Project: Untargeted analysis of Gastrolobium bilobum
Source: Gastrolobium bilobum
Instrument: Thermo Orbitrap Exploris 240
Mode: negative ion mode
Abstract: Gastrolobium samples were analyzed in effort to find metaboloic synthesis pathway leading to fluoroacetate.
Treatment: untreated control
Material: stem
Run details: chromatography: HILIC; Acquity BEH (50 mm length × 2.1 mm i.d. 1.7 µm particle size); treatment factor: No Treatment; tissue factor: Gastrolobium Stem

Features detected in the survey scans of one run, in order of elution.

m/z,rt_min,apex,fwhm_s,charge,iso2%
505.2290,1.30,5.9e4,1,-,-
185.0067,1.30,5.8e4,3,-,-
273.0020,1.30,5.2e4,1,-,-
386.9899,1.30,5.1e4,2,-,-
301.0153,1.30,2.8e5,2,-,-
120.0316,1.30,2.0e5,7,-,-
533.1874,1.30,1.2e5,1,-,-
297.0463,1.30,1.0e5,2,-,-
201.9969,1.30,9.9e4,2,-,-
214.9177,1.30,9.8e4,2,-,-
66.0098,1.30,9.7e4,2,-,-
227.0566,1.30,8.1e4,2,-,-
257.0279,1.30,7.8e4,2,-,-
172.9543,1.30,6.8e4,2,-,-
199.9418,1.30,5.3e4,2,-,-
451.2011,1.30,4.8e4,2,-,-
310.9471,1.30,4.6e4,1,-,-
210.8841,1.30,4.5e4,5,-,-
478.1566,1.30,5.4e5,1,1,-
461.1667,1.30,3.3e5,1,1,-
244.8891,1.30,9.5e4,2,-,-
284.9316,1.30,9.4e4,2,-,-
166.9937,1.30,7.0e4,6,-,-
300.9054,1.30,5.4e4,2,-,-
423.1789,1.30,4.8e4,1,-,-
140.9862,1.30,4.7e4,1,-,-
288.9653,1.31,1.5e5,2,-,-
451.1378,1.31,1.0e5,2,-,-
231.0122,1.31,8.5e4,2,-,-
274.9497,1.31,7.7e4,2,-,-
388.8901,1.31,4.8e4,1,-,-
206.9153,1.31,3.2e5,2,-,-
295.0307,1.31,3.2e5,3,-,-
208.9123,1.31,1.2e5,2,-,-
241.8843,1.31,5.4e4,2,-,-
296.9305,1.31,5.3e4,3,-,-
189.0040,1.31,1.3e5,2,-,-
185.9262,1.31,8.2e4,2,-,-
245.1296,1.31,4.7e4,1,-,-
357.8803,1.31,4.6e4,2,-,-
255.8222,1.32,2.5e5,1,-,-
192.8996,1.32,1.4e5,3,-,-
68.9958,1.32,1.2e5,3,-,-
259.8162,1.32,1.2e5,1,-,-
299.8661,1.32,7.3e4,1,-,-
194.8968,1.32,6.5e4,2,-,-
199.8499,1.32,5.8e4,11,-,-
68.0142,1.32,5.7e4,5,-,-
257.8192,1.32,2.6e5,1,-,-
261.8925,1.32,1.4e5,1,-,-
224.0048,1.32,9.6e4,3,-,-
315.8334,1.32,7.4e4,2,-,-
265.8510,1.32,6.8e4,8,-,-
161.0092,1.32,6.4e4,3,-,-
186.0561,1.32,5.6e4,1,-,-
547.2036,1.32,5.0e4,1,-,-
219.9185,1.32,4.9e4,2,-,-
161.8757,1.32,5.6e4,1,-,-
192.8905,1.32,4.9e4,3,-,-
255.8954,1.32,4.5e4,2,-,-
492.1722,1.32,4.4e5,2,-,-
465.1526,1.32,1.1e5,1,-,-
143.8652,1.32,1.1e5,14,-,-
263.8895,1.32,8.1e4,3,-,-
252.0725,1.32,7.7e4,2,-,-
297.8692,1.32,6.7e4,1,-,-
293.0491,1.32,6.0e4,3,-,-
321.9037,1.32,5.8e4,7,-,-
317.8304,1.32,4.9e4,3,-,-
245.9842,1.33,2.4e5,15,-,-
242.0154,1.33,1.9e5,3,-,-
242.0518,1.33,1.5e5,2,-,-
177.0629,1.33,1.1e5,2,-,-
159.0299,1.33,9.3e4,3,-,-
197.8522,1.33,8.7e4,11,-,-
227.0600,1.33,7.3e4,2,-,-
228.8764,1.33,4.7e4,3,-,-
271.0571,1.33,4.7e4,2,-,-
475.1821,1.33,5.3e5,2,1,-
348.8591,1.33,8.5e4,4,-,-
210.8673,1.33,5.9e4,2,-,-
161.8846,1.33,5.6e4,8,-,-
346.9784,1.33,4.5e4,3,-,-
475.1466,1.33,8.5e4,1,-,-
465.1175,1.33,6.2e4,1,-,-
467.1502,1.33,5.1e4,2,-,-
189.0768,1.33,4.0e5,2,1,-
492.1367,1.33,2.2e5,1,-,-
427.1612,1.33,1.1e5,1,-,-
208.0615,1.34,3.6e5,2,1,-
164.0717,1.34,2.8e5,2,-,-
202.9285,1.34,1.6e5,4,-,-
293.0127,1.34,7.6e4,4,-,-
191.9320,1.34,6.2e4,4,-,-
333.9343,1.34,4.7e4,1,-,-
262.9761,1.34,4.7e4,5,-,-
437.1222,1.34,1.8e5,1,1,28
214.9964,1.34,6.3e4,3,-,-
289.0015,1.34,5.0e4,2,-,-
453.1980,1.34,4.8e4,1,-,-
